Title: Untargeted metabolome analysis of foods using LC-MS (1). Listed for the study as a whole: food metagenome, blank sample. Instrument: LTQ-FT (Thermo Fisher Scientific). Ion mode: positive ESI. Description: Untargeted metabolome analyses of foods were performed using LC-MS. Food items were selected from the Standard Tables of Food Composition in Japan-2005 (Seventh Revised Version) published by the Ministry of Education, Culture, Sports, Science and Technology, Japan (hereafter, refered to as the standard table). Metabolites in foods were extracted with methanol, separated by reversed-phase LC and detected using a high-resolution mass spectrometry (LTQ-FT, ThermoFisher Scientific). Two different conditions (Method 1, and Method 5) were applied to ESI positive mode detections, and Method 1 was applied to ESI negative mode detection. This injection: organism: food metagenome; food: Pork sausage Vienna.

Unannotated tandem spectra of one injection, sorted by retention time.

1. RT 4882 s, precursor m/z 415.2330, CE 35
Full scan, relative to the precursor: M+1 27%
≤ 5 %	141.037 256.027 283.258 374.451 397.096 399.332
5–25 %	398.326
> 25 %	302.190 303.340

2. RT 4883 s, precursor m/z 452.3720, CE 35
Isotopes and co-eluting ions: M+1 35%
> 25 %	162.998 189.115 191.198 193.146 203.181 226.966 239.156 283.176 311.269 435.463

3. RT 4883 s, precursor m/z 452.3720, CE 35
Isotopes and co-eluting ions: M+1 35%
> 25 %	148.989 161.064 175.094 189.173 193.056 235.129 241.271 269.201 295.146 311.247

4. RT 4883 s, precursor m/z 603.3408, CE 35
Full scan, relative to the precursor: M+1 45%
≤ 5 %	331.258 362.359 424.187 569.397 580.050
5–25 %	320.341 587.400
> 25 %	302.196 303.217 304.353

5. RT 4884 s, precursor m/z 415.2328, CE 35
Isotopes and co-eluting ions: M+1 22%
≤ 5 %	280.770 283.307 355.433 389.128
5–25 %	302.286 398.154
> 25 %	303.248

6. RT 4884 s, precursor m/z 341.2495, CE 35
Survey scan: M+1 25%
≤ 5 %	247.240 305.333
> 25 %	323.303

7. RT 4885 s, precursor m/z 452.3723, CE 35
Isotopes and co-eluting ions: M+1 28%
> 25 %	161.115 165.009 175.081 179.058 189.101 192.979 203.131 283.228 291.272 323.227

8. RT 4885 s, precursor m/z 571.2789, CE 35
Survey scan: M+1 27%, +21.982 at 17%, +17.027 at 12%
5–25 %	296.131 408.970 428.327 441.272 499.396 535.269 540.119 553.409
> 25 %	286.249 552.474

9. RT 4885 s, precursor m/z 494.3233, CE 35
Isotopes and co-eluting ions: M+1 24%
≤ 5 %	419.301
> 25 %	183.957 476.397

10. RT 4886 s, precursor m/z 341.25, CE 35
≤ 5 %	135.007 189.087 203.142 205.242 217.000 299.176
> 25 %	323.259

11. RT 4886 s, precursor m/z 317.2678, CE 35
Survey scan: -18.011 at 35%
5–25 %	162.868 167.907 190.022 245.160 252.981 255.233 261.274 286.124
> 25 %	285.193 299.195

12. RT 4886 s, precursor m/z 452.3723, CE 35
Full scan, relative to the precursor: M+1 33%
> 25 %	156.993 164.984 175.049 189.122 203.192 221.052 269.062 273.227 274.227 281.159

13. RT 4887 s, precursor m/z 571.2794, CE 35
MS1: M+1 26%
≤ 5 %	486.209 526.522
5–25 %	201.020 296.257 439.230 485.439 487.472 499.357 553.218
> 25 %	286.241

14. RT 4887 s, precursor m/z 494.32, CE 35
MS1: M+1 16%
≤ 5 %	339.086 419.421 429.182
5–25 %	418.437
> 25 %	183.988 476.531

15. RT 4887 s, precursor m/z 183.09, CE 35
5–25 %	128.956
> 25 %	146.868 164.954

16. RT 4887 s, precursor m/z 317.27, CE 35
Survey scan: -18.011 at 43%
5–25 %	148.142 167.834 203.218 219.178 283.008 298.310
> 25 %	257.314 285.130 289.248 299.327

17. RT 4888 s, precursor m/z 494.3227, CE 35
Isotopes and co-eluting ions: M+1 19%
≤ 5 %	418.335 477.484
> 25 %	184.008 476.348

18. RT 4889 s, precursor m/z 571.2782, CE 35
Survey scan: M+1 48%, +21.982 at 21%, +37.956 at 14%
5–25 %	201.171 296.218 486.333 499.361 500.383 511.539 521.610 552.495 553.113
> 25 %	286.199

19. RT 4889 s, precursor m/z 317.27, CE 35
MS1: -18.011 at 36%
5–25 %	164.005 176.958 213.016 238.992 257.204 302.277 303.205
> 25 %	274.982 289.056 299.212

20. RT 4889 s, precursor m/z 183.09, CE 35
5–25 %	128.943
> 25 %	146.833 165.000

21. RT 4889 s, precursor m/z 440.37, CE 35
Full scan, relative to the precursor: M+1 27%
5–25 %	170.997 261.274 269.162 283.245 297.231 311.157 325.107 422.142
> 25 %	279.322 381.318

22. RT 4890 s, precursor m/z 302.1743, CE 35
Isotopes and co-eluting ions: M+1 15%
5–25 %	136.021 180.121 181.171 188.134 273.182
> 25 %	134.990 213.070 214.076 231.076 232.050

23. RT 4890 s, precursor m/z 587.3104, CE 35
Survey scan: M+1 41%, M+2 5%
≤ 5 %	456.465
5–25 %	201.132 284.266 302.295 335.182 420.328 501.730
> 25 %	286.178 502.339 569.178

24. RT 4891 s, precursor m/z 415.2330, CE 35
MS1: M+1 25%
≤ 5 %	355.286 356.374 397.112
> 25 %	302.229

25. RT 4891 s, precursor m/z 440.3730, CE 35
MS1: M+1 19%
5–25 %	149.176 250.150 311.162 325.316 394.415 422.053
> 25 %	279.301 283.130 297.245 381.367

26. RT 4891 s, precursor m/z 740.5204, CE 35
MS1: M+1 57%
5–25 %	722.694
> 25 %	599.512

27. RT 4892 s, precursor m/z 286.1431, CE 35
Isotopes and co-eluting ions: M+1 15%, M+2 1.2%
≤ 5 %	134.943
> 25 %	201.028

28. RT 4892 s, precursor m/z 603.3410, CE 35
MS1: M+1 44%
≤ 5 %	585.109
> 25 %	302.288

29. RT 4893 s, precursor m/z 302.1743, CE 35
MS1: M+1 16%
5–25 %	134.981 135.958 180.155 181.168 201.048 213.066 273.239
> 25 %	214.151 231.045 232.161

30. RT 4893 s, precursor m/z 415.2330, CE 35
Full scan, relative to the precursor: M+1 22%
≤ 5 %	308.259 327.225 355.368 397.404
> 25 %	302.296

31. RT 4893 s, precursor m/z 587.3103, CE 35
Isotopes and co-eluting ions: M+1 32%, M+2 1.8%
≤ 5 %	420.453 456.393
5–25 %	201.116 284.215 302.155 335.150 484.208
> 25 %	286.256 502.187 569.225

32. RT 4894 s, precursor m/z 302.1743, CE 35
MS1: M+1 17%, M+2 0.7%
≤ 5 %	187.056 189.038 215.140
5–25 %	180.152 201.098 272.319
> 25 %	134.999 213.068 231.035

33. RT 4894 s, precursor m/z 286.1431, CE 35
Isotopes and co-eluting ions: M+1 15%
≤ 5 %	134.966
> 25 %	201.083

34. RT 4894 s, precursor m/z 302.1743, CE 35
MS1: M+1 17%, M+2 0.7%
5–25 %	135.971 180.062 181.138 187.183 202.137 213.063
> 25 %	134.988 214.070 231.014 232.102

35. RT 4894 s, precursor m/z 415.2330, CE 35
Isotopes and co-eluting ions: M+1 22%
≤ 5 %	356.441 396.811
5–25 %	253.182
> 25 %	302.219 355.286

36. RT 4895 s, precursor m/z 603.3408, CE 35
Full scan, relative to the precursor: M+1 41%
≤ 5 %	187.001 252.729 389.344 565.166 601.409
5–25 %	231.196 272.200 377.443 489.896
> 25 %	302.219

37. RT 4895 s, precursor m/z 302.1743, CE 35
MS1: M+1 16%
≤ 5 %	109.972 154.139 189.099 272.204
5–25 %	180.104 187.042 201.097
> 25 %	134.941 213.090 231.058

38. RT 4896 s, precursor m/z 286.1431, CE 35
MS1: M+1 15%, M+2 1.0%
≤ 5 %	134.960
> 25 %	201.078

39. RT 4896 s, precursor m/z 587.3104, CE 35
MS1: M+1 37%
≤ 5 %	302.131 502.865
5–25 %	200.995 335.150 420.333 568.544
> 25 %	284.197 286.205 502.217 569.281

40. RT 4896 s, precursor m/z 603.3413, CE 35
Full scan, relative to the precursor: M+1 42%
≤ 5 %	585.187
> 25 %	302.211

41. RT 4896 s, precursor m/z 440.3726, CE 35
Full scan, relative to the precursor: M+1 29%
5–25 %	170.957 209.054 255.126 283.166 325.191 380.715
> 25 %	279.338 297.199 311.314 381.380

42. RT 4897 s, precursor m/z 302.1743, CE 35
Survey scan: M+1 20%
≤ 5 %	109.958 187.142 189.135 272.220
5–25 %	180.113 201.023
> 25 %	135.014 213.084 231.039

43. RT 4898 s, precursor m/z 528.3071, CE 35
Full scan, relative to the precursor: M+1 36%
5–25 %	510.235
> 25 %	387.319

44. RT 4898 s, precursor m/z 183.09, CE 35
5–25 %	128.966
> 25 %	146.849 164.976

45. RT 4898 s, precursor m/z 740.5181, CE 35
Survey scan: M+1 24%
≤ 5 %	630.221
5–25 %	722.213
> 25 %	599.548

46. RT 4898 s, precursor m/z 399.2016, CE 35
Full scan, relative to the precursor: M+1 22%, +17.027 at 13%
≤ 5 %	282.784 311.073 353.033
5–25 %	218.034 327.745 328.929 367.117 384.120
> 25 %	286.241 381.341

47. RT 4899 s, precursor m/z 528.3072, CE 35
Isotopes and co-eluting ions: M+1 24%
5–25 %	510.210
> 25 %	387.329

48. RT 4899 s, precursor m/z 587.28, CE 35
≤ 5 %	302.373 452.767
5–25 %	201.083 334.701 483.936 516.263
> 25 %	284.114 286.270 502.300 569.328

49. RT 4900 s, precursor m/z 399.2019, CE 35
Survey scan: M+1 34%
≤ 5 %	152.887 246.162 253.223 270.059 297.327
5–25 %	282.319 311.308 358.223
> 25 %	286.143 381.226

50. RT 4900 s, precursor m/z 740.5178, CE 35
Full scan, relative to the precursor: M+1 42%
> 25 %	599.486

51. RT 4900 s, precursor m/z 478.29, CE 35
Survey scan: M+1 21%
≤ 5 %	263.211 323.229 371.068 417.108 435.245 461.284
> 25 %	337.363 460.222

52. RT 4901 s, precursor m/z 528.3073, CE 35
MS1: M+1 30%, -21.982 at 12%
5–25 %	510.324
> 25 %	387.326

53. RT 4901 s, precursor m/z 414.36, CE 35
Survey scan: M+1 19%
≤ 5 %	160.922 235.245 271.283 325.091 351.007 365.382 370.726
5–25 %	396.190
> 25 %	253.125 355.234

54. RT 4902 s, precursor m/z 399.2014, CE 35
≤ 5 %	283.093 335.312 357.108 367.352
5–25 %	269.157 363.101 380.658 381.399 390.179
> 25 %	286.225

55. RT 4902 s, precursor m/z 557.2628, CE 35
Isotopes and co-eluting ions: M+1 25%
5–25 %	201.080 373.343 401.280 435.413 458.314
> 25 %	272.174 286.192 444.327 472.170 486.288

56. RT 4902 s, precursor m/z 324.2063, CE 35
≤ 5 %	212.151
> 25 %	268.177

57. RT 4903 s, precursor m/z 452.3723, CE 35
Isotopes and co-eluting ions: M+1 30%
> 25 %	135.081 149.049 161.154 174.941 189.002 191.058 203.216 269.234 291.155 309.293

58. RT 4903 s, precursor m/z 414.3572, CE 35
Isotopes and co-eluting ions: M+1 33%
≤ 5 %	392.045 399.450
5–25 %	396.239
> 25 %	253.020 355.330

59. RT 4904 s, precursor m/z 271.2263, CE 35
≤ 5 %	169.052 197.146 211.155 225.042 243.155
> 25 %	235.155 253.091

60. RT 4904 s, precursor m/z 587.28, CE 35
5–25 %	201.019 484.349 515.973 551.528 556.785 568.758
> 25 %	284.233 286.131 502.203 569.404

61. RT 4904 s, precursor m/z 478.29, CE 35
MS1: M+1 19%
≤ 5 %	245.037 405.206 411.264 416.990
> 25 %	337.300 460.242

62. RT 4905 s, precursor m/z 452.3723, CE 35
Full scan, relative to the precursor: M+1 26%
5–25 %	175.102 267.080 311.372 452.379
> 25 %	161.086 188.954 217.215 273.204 291.214 296.982

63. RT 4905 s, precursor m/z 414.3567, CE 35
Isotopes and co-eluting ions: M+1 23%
≤ 5 %	262.175 336.891 396.237
5–25 %	356.415
> 25 %	252.964 355.348

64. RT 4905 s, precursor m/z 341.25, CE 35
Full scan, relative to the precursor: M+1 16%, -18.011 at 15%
≤ 5 %	108.920 135.123 142.950 146.947 169.002 263.060 308.201 327.107 332.304
> 25 %	323.291

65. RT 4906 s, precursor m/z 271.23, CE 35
≤ 5 %	151.114 171.044 197.128 211.097
5–25 %	217.175
> 25 %	235.278 253.121

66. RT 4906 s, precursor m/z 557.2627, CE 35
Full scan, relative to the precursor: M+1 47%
5–25 %	201.058 373.099 401.149 435.416 458.289
> 25 %	272.290 286.244 444.342 472.101 486.352

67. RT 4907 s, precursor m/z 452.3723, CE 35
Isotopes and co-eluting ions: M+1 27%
5–25 %	177.107 189.083 255.137 283.229
> 25 %	160.922 175.145 179.091 203.143 291.309 311.281

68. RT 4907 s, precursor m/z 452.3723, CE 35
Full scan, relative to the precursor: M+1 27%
> 25 %	175.097 189.105 193.201 203.192 217.196 269.226 273.259 283.342 291.262 297.110

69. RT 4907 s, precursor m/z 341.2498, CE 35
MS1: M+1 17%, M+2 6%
≤ 5 %	247.293 299.189 305.287
> 25 %	323.249

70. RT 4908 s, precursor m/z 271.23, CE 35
≤ 5 %	155.046 183.054 193.040 197.075 201.202 225.185 242.932
5–25 %	217.204
> 25 %	235.140 253.183

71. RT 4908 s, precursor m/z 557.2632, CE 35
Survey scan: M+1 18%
5–25 %	272.318 312.240 373.285 435.147 512.454 539.327
> 25 %	201.111 286.342 444.385 486.536

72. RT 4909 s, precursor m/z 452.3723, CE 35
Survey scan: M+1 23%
5–25 %	161.107 177.197 207.180 221.178 255.177 297.351 323.269
> 25 %	175.156 189.119 273.237

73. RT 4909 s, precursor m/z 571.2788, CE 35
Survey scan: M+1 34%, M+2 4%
≤ 5 %	458.671 526.311 536.456 561.462
5–25 %	399.797 485.289 498.912 552.797 553.409
> 25 %	286.203

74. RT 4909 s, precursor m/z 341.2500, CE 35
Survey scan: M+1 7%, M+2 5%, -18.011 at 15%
≤ 5 %	135.017 203.057 245.171
> 25 %	323.250

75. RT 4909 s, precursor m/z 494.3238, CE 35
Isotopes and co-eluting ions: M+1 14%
≤ 5 %	418.344 450.384
> 25 %	184.089 476.405

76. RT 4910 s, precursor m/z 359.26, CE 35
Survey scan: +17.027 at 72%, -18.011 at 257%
≤ 5 %	205.064 237.061 309.195 322.861 327.019 332.319
5–25 %	249.171 251.134 265.268
> 25 %	341.341

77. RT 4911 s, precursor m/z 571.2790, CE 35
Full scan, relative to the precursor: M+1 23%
≤ 5 %	391.457 477.866 499.548 554.058
5–25 %	227.005 485.179 486.287 552.870 562.210
> 25 %	286.138

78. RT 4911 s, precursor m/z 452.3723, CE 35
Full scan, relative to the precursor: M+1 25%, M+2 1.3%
> 25 %	156.852 175.030 192.900 203.219 255.211 273.303 282.821 291.283 297.204 323.313

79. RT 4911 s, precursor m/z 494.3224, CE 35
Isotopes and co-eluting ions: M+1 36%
≤ 5 %	381.020 458.219 475.936 477.525 481.171
5–25 %	418.070 419.182 467.350
> 25 %	184.100 476.562

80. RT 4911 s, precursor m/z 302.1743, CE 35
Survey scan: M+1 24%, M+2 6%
≤ 5 %	112.034 200.965
5–25 %	134.970 182.163 187.127 274.217
> 25 %	213.044 231.102

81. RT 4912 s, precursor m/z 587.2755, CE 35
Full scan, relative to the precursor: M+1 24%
≤ 5 %	326.302
5–25 %	201.128 286.164 366.099 484.245 551.342 568.579
> 25 %	284.161 502.323 569.261

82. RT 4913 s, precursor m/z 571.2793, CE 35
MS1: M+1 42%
≤ 5 %	272.218 422.441 486.498 513.527 521.240 535.265 539.424 569.694
5–25 %	553.349
> 25 %	286.296

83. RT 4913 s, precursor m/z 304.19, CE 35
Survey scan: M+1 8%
≤ 5 %	112.030 274.190 286.235
5–25 %	135.004 182.078 187.161 213.093
> 25 %	231.043

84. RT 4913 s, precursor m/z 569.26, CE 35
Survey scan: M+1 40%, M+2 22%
> 25 %	201.087 226.995 312.119 399.461 455.965 484.225 532.998 540.431 550.530 551.320

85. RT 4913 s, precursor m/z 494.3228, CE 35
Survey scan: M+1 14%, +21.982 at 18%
≤ 5 %	445.156 475.109 485.385
5–25 %	450.341
> 25 %	184.033 476.392

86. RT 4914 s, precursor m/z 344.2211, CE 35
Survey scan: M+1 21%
≤ 5 %	162.976 178.922 196.084
5–25 %	325.259
> 25 %	231.147 326.341

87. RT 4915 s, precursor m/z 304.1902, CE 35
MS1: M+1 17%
≤ 5 %	112.082 201.152 286.210
5–25 %	135.026 182.196 187.088 213.116
> 25 %	231.112

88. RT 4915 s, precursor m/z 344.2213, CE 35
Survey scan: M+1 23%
≤ 5 %	179.008 259.068 295.190 308.716 313.068
5–25 %	325.352 326.231 327.096
> 25 %	231.168

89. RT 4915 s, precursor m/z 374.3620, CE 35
≤ 5 %	121.977 312.380 327.390
5–25 %	357.264
> 25 %	326.374 356.419

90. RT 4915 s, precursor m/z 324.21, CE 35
≤ 5 %	212.108
> 25 %	268.129

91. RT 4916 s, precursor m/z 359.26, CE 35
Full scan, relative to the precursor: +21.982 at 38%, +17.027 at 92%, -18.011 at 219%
≤ 5 %	135.030 145.184 162.984 213.131 299.229 303.305 323.292
5–25 %	265.184
> 25 %	249.152 341.287

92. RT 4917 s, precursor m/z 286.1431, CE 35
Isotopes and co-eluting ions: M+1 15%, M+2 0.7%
≤ 5 %	134.978
> 25 %	201.096

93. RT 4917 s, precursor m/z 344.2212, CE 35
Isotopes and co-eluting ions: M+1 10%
5–25 %	325.268 326.261
> 25 %	231.122

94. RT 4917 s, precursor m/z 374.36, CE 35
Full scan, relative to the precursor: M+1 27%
≤ 5 %	121.909 327.951 338.251 359.321
5–25 %	357.199
> 25 %	326.396 356.373

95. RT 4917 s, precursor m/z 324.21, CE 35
5–25 %	212.078
> 25 %	268.234

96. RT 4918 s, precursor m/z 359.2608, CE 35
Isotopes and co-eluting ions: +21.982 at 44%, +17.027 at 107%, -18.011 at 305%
≤ 5 %	233.041 323.383 344.270
5–25 %	149.033 231.163 265.161 331.238
> 25 %	249.194 251.277 341.271

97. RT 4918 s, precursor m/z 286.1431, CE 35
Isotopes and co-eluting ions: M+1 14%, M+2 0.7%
≤ 5 %	135.076
> 25 %	201.014

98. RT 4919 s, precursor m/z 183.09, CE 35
5–25 %	128.914
> 25 %	146.911 164.915

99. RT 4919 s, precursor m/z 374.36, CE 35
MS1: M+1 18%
≤ 5 %	121.945 342.869 358.829
5–25 %	312.356 357.220
> 25 %	326.393 356.338

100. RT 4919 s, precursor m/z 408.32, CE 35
5–25 %	182.083 184.053 252.268 266.185 322.155 391.281
> 25 %	225.146 226.089 238.234 239.188
